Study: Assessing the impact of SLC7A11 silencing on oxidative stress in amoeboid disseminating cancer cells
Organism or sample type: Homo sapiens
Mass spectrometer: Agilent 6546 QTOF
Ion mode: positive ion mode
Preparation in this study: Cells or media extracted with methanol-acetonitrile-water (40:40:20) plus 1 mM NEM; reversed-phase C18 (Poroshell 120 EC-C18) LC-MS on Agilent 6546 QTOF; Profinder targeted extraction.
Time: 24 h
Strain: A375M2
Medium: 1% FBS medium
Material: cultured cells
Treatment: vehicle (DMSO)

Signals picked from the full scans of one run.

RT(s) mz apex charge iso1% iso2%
409 124.075 1.4e4 - - -
409 523.979 1.3e4 1 22 -
409 314.205 1.3e4 - - -
409 139.086 9.6e3 - - -
409 134.026 8.5e3 - - -
409 699.942 7.9e3 - - -
409 668.010 6.8e3 - - -
409 795.093 6.3e3 - - -
409 187.106 6.2e3 - - -
409 955.092 6.0e3 - - -
409 311.082 6.0e3 - - -
409 198.086 5.9e3 - - -
409 540.224 5.3e3 - - -
409 609.182 4.9e3 - - -
409 977.068 4.8e3 - - -
410 508.013 2.3e4 1 18 -
410 661.995 2.1e4 1 18 -
410 757.148 2.0e4 1 29 -
410 167.080 1.5e4 - - -
410 470.055 1.4e4 1 31 31
410 683.975 1.2e4 1 21 -
410 779.126 1.0e4 1 34 -
410 138.065 8.7e3 - - -
410 603.167 8.6e3 1 43 -
410 124.036 7.9e3 - - -
410 529.996 7.5e3 - - -
410 112.039 7.1e3 - - -
410 933.108 5.8e3 - - -
410 146.044 5.4e3 - - -
410 129.138 5.0e3 - - -
410 470.070 4.9e3 - - -
411 202.179 3.2e4 1 15 -
411 276.094 2.1e4 - - -
411 269.109 1.7e4 - - -
411 102.054 1.6e4 - - -
411 540.158 9.9e3 - - -
411 173.091 9.8e3 - - -
411 472.045 8.6e3 - - -
411 152.031 6.9e3 - - -
411 763.163 6.1e3 - - -
411 102.091 6.1e3 - - -
411 239.032 5.3e3 - - -
412 253.078 2.6e4 - - -
412 157.096 2.0e4 - - -
412 213.086 1.6e4 - - -
412 445.006 1.4e4 - - -
412 424.100 1.2e4 - - -
412 275.060 6.7e3 - - -
412 233.112 6.2e3 - - -
412 514.029 6.2e3 - - -
412 461.185 5.4e3 - - -
412 115.086 5.3e3 - - -
412 203.101 4.8e3 - - -
413 241.116 1.6e4 - - -
413 314.180 5.6e3 - - -
414 214.154 1.8e4 - - -
414 115.122 1.1e4 - - -
414 259.073 1.0e4 - - -
414 483.167 6.3e3 - - -
414 102.942 5.1e3 - - -
415 241.153 1.3e4 - - -
415 139.049 6.7e3 - - -
415 116.088 6.4e3 - - -
415 134.099 5.6e3 - - -
416 213.068 7.4e3 - - -
416 495.031 5.0e3 - - -
417 237.132 2.0e4 1 17 -
417 164.081 1.1e4 - - -
417 258.109 1.1e4 - - -
417 285.104 1.1e4 - - -
417 108.055 1.0e4 - - -
417 127.086 8.6e3 - - -
417 156.084 7.0e3 - - -
417 263.112 6.0e3 - - -
417 180.075 4.9e3 - - -
418 360.022 2.7e4 1 14 -
418 366.038 2.0e4 - - -
418 212.110 1.8e4 1 16 -
418 665.123 1.7e4 - - -
418 304.064 1.7e4 - - -
418 194.044 1.6e4 - - -
418 120.054 1.5e4 - - -
418 212.054 1.4e4 - - -
418 211.116 1.3e4 - - -
418 258.059 1.2e4 1 29 -
418 370.102 1.1e4 1 19 -
418 276.070 1.1e4 - - -
418 557.965 1.1e4 - - -
418 258.115 1.0e4 1 27 -
418 520.008 1.0e4 - - -
418 453.169 1.0e4 - - -
418 280.090 1.0e4 1 31 -
418 711.946 1.0e4 - - -
418 240.049 1.0e4 - - -
418 542.000 9.4e3 - - -
418 286.054 9.1e3 - - -
418 238.117 8.4e3 - - -
418 134.070 8.1e3 - - -
418 573.932 7.5e3 - - -
418 111.055 7.3e3 - - -
418 733.927 6.9e3 - - -
418 857.053 6.8e3 - - -
418 263.122 5.9e3 - - -
418 520.021 5.7e3 - - -
418 563.982 5.5e3 - - -
418 207.122 5.0e3 - - -
418 140.001 5.0e3 - - -
419 284.124 1.0e4 - - -
419 435.206 7.9e3 1 34 -
419 615.169 5.6e3 - - -
419 229.117 5.5e3 - - -
419 631.137 5.4e3 - - -
419 301.148 5.3e3 - - -
419 135.054 4.9e3 - - -
419 138.102 4.8e3 - - -
420 327.078 2.5e4 - - -
420 121.064 2.2e4 - - -
420 107.048 1.4e4 - - -
420 118.064 1.3e4 - - -
420 137.059 1.1e4 - - -
420 134.026 1.1e4 - - -
420 103.053 1.1e4 - - -
420 105.044 1.1e4 - - -
420 323.130 1.1e4 - - -
420 395.990 8.9e3 - - -
420 268.100 8.8e3 - - -
420 305.096 7.6e3 - - -
420 457.187 7.2e3 - - -
420 148.059 6.0e3 - - -
421 155.117 1.2e4 - - -
421 367.992 1.0e4 - - -
422 216.053 1.2e4 - - -
422 332.943 6.4e3 - - -
422 330.033 6.3e3 - - -
422 176.065 6.1e3 - - -
422 156.980 6.1e3 - - -
423 343.232 1.2e4 - - -
423 375.198 7.9e3 - - -
423 170.048 5.8e3 - - -
423 383.958 5.3e3 - - -
424 508.013 2.3e4 1 18 -
424 304.148 1.5e4 - - -
424 441.163 1.1e4 - - -
424 112.111 7.6e3 - - -
424 311.081 6.2e3 - - -
424 151.047 5.8e3 - - -
425 276.094 2.3e4 - - -
425 587.200 2.2e4 1 25 -
425 757.148 1.7e4 1 45 -
425 661.995 1.7e4 1 19 -
425 492.047 1.7e4 - - -
425 254.111 1.6e4 - - -
425 274.127 1.6e4 - - -
425 157.068 1.4e4 - - -
425 249.083 1.4e4 - - -
425 470.055 1.3e4 1 29 30
425 249.053 1.2e4 - - -
425 683.974 1.1e4 - - -
425 603.167 1.1e4 - - -
425 779.125 9.1e3 - - -
425 250.102 8.6e3 1 26 -
425 699.942 7.6e3 - - -
425 609.183 7.4e3 - - -
425 763.163 7.4e3 - - -
425 124.036 7.3e3 - - -
425 266.079 7.2e3 - - -
425 705.957 6.7e3 - - -
425 227.132 6.7e3 - - -
425 111.062 6.2e3 - - -
425 472.044 6.1e3 - - -
425 514.027 5.9e3 - - -
425 795.095 5.7e3 - - -
425 785.144 5.4e3 - - -
425 194.116 5.3e3 - - -
425 955.089 5.1e3 - - -
426 252.169 1.8e4 - - -
426 554.173 1.1e4 1 34 -
426 355.231 7.9e3 - - -
426 668.010 7.0e3 - - -
426 730.136 6.6e3 - - -
426 510.147 6.5e3 - - -
426 313.148 5.2e3 - - -
426 233.112 5.1e3 - - -
426 576.156 4.8e3 - - -
427 250.092 2.0e4 - - -
427 298.095 1.4e4 1 23 -
427 560.186 5.6e3 - - -
427 114.054 5.2e3 - - -
428 361.182 3.2e4 1 24 -
428 316.112 3.0e4 - - -
428 199.070 2.9e4 1 23 -
428 195.075 2.5e4 - - -
428 129.138 8.2e3 - - -
428 473.000 7.7e3 - - -
429 239.101 2.3e4 - - -
429 213.085 2.3e4 1 11 -
429 317.119 2.0e4 1 17 -
429 259.091 1.9e4 - - -
429 134.044 9.7e3 - - -
429 285.104 9.0e3 - - -
